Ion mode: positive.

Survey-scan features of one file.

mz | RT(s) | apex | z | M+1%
735.078 | 295 | 3.5e2 | 1 | 40
1415.240 | 295 | 3.0e2 | - | -
698.188 | 295 | 2.3e2 | - | -
225.074 | 295 | 2.0e2 | - | -
703.143 | 295 | 1.9e2 | 1 | 36
440.025 | 295 | 1.0e2 | - | -
392.038 | 295 | 8.8e1 | - | -
748.090 | 295 | 7.3e1 | - | -
1101.219 | 295 | 5.9e1 | - | -
459.125 | 295 | 5.4e1 | - | -
1077.162 | 296 | 1.9e3 | 1 | 50
737.082 | 296 | 1.5e3 | 1 | 36
647.119 | 296 | 1.0e3 | 1 | 35
340.073 | 296 | 7.2e2 | - | -
208.068 | 296 | 7.0e2 | - | -
1075.158 | 296 | 5.7e2 | 1 | 51
394.038 | 296 | 3.9e2 | - | -
421.156 | 296 | 3.6e2 | - | -
323.071 | 296 | 3.4e2 | - | -
175.037 | 296 | 3.0e2 | - | -
353.013 | 296 | 2.9e2 | - | -
231.973 | 296 | 2.4e2 | - | -
679.144 | 296 | 2.1e2 | - | -
438.026 | 296 | 2.0e2 | - | -
397.007 | 296 | 1.9e2 | - | -
809.312 | 296 | 1.3e2 | 1 | 39
233.970 | 296 | 1.2e2 | - | -
517.128 | 296 | 8.3e1 | - | -
436.019 | 296 | 7.6e1 | - | -
1049.182 | 296 | 7.5e1 | - | -
707.100 | 296 | 6.7e1 | 1 | 54
825.311 | 296 | 5.8e1 | - | -
806.070 | 296 | 5.3e1 | - | -
147.045 | 296 | 4.4e1 | - | -
633.245 | 298 | 1.2e2 | - | -
207.058 | 300 | 1.8e3 | - | -
737.080 | 300 | 1.4e3 | - | -
397.002 | 300 | 8.2e2 | 1 | 19
358.108 | 300 | 5.9e2 | - | -
735.077 | 300 | 3.2e2 | - | -
531.024 | 300 | 2.8e2 | - | -
730.082 | 300 | 2.4e2 | - | -
435.021 | 300 | 2.4e2 | - | -
698.186 | 300 | 2.0e2 | - | -
436.012 | 300 | 1.9e2 | - | -
395.003 | 300 | 1.5e2 | - | -
400.998 | 300 | 8.1e1 | - | -
363.066 | 300 | 7.9e1 | - | -
648.114 | 301 | 7.5e1 | - | -
431.021 | 301 | 5.6e1 | - | -
559.195 | 302 | 1.5e2 | - | -
305.148 | 303 | 1.6e2 | - | -
561.213 | 305 | 1.1e2 | 1 | 35
543.194 | 305 | 7.1e1 | - | -
563.062 | 306 | 1.1e2 | - | -
140.993 | 306 | 5.1e1 | - | -
355.113 | 307 | 2.5e2 | - | -
186.963 | 307 | 6.3e1 | - | -
565.062 | 307 | 4.3e1 | - | -
207.137 | 308 | 1.4e2 | - | -
422.165 | 308 | 7.4e1 | - | -
145.952 | 308 | 6.6e1 | - | -
100.012 | 308 | 5.0e1 | - | -
559.195 | 309 | 3.7e2 | 1 | 19
421.156 | 309 | 3.7e2 | - | -
541.186 | 309 | 2.5e2 | - | -
335.057 | 309 | 2.4e2 | - | -
207.135 | 309 | 2.1e2 | - | -
615.117 | 309 | 2.0e2 | 1 | 34
408.987 | 309 | 1.9e2 | - | -
612.111 | 309 | 1.3e2 | - | -
576.221 | 309 | 9.0e1 | - | -
317.047 | 309 | 8.9e1 | - | -
410.985 | 309 | 8.3e1 | - | -
209.150 | 309 | 5.9e1 | - | -
635.266 | 314 | 3.5e2 | - | -
651.260 | 314 | 3.2e2 | 1 | 41
512.198 | 314 | 1.6e2 | - | -
729.266 | 314 | 6.5e1 | - | -
683.251 | 315 | 5.5e1 | 1 | 48
539.228 | 316 | 8.5e1 | - | -
603.280 | 317 | 5.4e1 | - | -
487.121 | 320 | 1.9e2 | - | -
481.194 | 320 | 7.0e1 | - | -
501.133 | 320 | 5.1e1 | - | -
191.142 | 321 | 2.0e2 | - | -
335.054 | 321 | 1.2e2 | - | -
481.183 | 321 | 6.7e1 | - | -
490.223 | 321 | 5.0e1 | - | -
317.049 | 321 | 5.0e1 | - | -
231.048 | 321 | 4.9e1 | - | -
825.317 | 321 | 4.6e1 | - | -
410.985 | 321 | 4.6e1 | - | -
633.252 | 322 | 1.9e2 | - | -
823.338 | 322 | 1.8e2 | 1 | 53
408.990 | 322 | 1.1e2 | - | -
700.265 | 322 | 1.1e2 | - | -
133.100 | 322 | 9.0e1 | - | -
840.336 | 322 | 7.6e1 | - | -
140.990 | 322 | 5.8e1 | - | -
642.244 | 322 | 4.6e1 | - | -
665.278 | 323 | 1.9e2 | 1 | 49
541.185 | 326 | 3.4e2 | - | -
615.118 | 326 | 2.6e2 | 1 | 34
189.126 | 326 | 5.0e1 | - | -
597.114 | 326 | 4.3e1 | - | -
465.092 | 327 | 1.3e2 | - | -
154.966 | 329 | 4.4e1 | - | -
111.018 | 330 | 9.1e1 | - | -
175.149 | 331 | 4.9e1 | - | -
138.978 | 332 | 7.5e1 | - | -
125.964 | 333 | 5.1e1 | - | -
140.995 | 334 | 5.3e1 | - | -
633.250 | 335 | 2.3e2 | - | -
681.263 | 336 | 6.1e1 | - | -
111.018 | 337 | 1.4e2 | - | -
651.262 | 337 | 1.3e2 | - | -
112.015 | 337 | 5.5e1 | - | -
457.202 | 338 | 1.8e2 | 1 | 32
138.981 | 339 | 8.2e1 | - | -
140.951 | 340 | 5.7e1 | - | -
516.191 | 341 | 5.0e1 | - | -
500.202 | 342 | 8.2e1 | - | -
603.276 | 345 | 3.5e3 | 1 | 40
777.331 | 345 | 2.2e2 | 1 | 46
481.216 | 345 | 2.0e2 | - | -
635.269 | 345 | 1.7e2 | - | -
512.202 | 345 | 8.0e1 | - | -
619.268 | 345 | 7.1e1 | - | -
636.258 | 345 | 6.9e1 | - | -
653.264 | 345 | 6.6e1 | - | -
480.204 | 345 | 6.0e1 | - | -
703.205 | 345 | 5.6e1 | - | -
677.252 | 345 | 4.6e1 | - | -
649.281 | 346 | 3.1e3 | 1 | 40
633.251 | 346 | 8.3e2 | 1 | 42
665.276 | 346 | 7.3e2 | 1 | 39
526.215 | 346 | 6.3e2 | 1 | 34
482.222 | 346 | 2.6e2 | - | -
617.256 | 346 | 1.9e2 | 1 | 31
705.203 | 346 | 1.7e2 | - | -
697.267 | 346 | 1.6e2 | - | -
303.131 | 346 | 8.6e1 | - | -
698.258 | 346 | 6.7e1 | - | -
508.208 | 346 | 6.5e1 | - | -
287.137 | 346 | 6.5e1 | - | -
663.253 | 346 | 4.9e1 | - | -
123.068 | 346 | 4.8e1 | - | -
122.059 | 346 | 4.6e1 | - | -
615.117 | 347 | 1.9e2 | - | -
209.151 | 347 | 1.5e2 | - | -
617.113 | 347 | 9.8e1 | - | -
616.130 | 347 | 6.6e1 | - | -
124.074 | 347 | 6.3e1 | - | -
140.991 | 347 | 5.7e1 | - | -
809.319 | 348 | 1.6e2 | - | -
541.191 | 348 | 9.6e1 | - | -
189.127 | 349 | 4.5e1 | - | -
693.272 | 350 | 8.6e1 | - | -
145.954 | 350 | 7.1e1 | - | -
186.962 | 351 | 5.9e1 | - | -
439.190 | 352 | 4.6e2 | 1 | 25
457.201 | 352 | 4.5e2 | 1 | 27
191.141 | 352 | 3.9e2 | - | -
322.985 | 352 | 8.6e1 | - | -
133.100 | 352 | 7.8e1 | - | -
510.119 | 353 | 1.0e2 | 1 | 46
681.266 | 355 | 8.2e1 | - | -
459.211 | 355 | 4.5e1 | - | -
679.251 | 358 | 1.1e2 | 1 | 56
619.271 | 360 | 2.0e3 | 1 | 39
631.270 | 360 | 1.6e2 | 1 | 30
667.256 | 360 | 1.2e2 | 1 | 48
617.256 | 360 | 1.1e2 | 1 | 46
649.259 | 360 | 8.8e1 | - | -
647.260 | 360 | 7.0e1 | - | -
287.135 | 360 | 5.1e1 | - | -
601.261 | 360 | 5.0e1 | - | -
635.266 | 361 | 8.5e2 | 1 | 39
573.266 | 361 | 6.7e2 | 1 | 37
651.264 | 361 | 8.9e1 | - | -
512.200 | 361 | 6.7e1 | - | -
622.278 | 361 | 5.0e1 | - | -
633.258 | 362 | 1.7e2 | 1 | 40
355.113 | 363 | 3.9e2 | - | -
586.082 | 363 | 7.6e1 | - | -
325.104 | 364 | 4.0e2 | - | -
337.103 | 364 | 2.8e2 | - | -
488.127 | 364 | 1.4e2 | - | -
459.120 | 364 | 1.3e2 | - | -
545.052 | 364 | 1.2e2 | - | -
489.139 | 364 | 8.9e1 | - | -
679.259 | 364 | 7.6e1 | - | -
693.271 | 364 | 7.4e1 | - | -
111.017 | 365 | 1.3e2 | - | -
191.142 | 365 | 9.6e1 | - | -
175.148 | 365 | 4.7e1 | - | -
681.272 | 366 | 6.5e1 | - | -
140.952 | 366 | 6.3e1 | - | -
301.115 | 367 | 2.2e2 | - | -
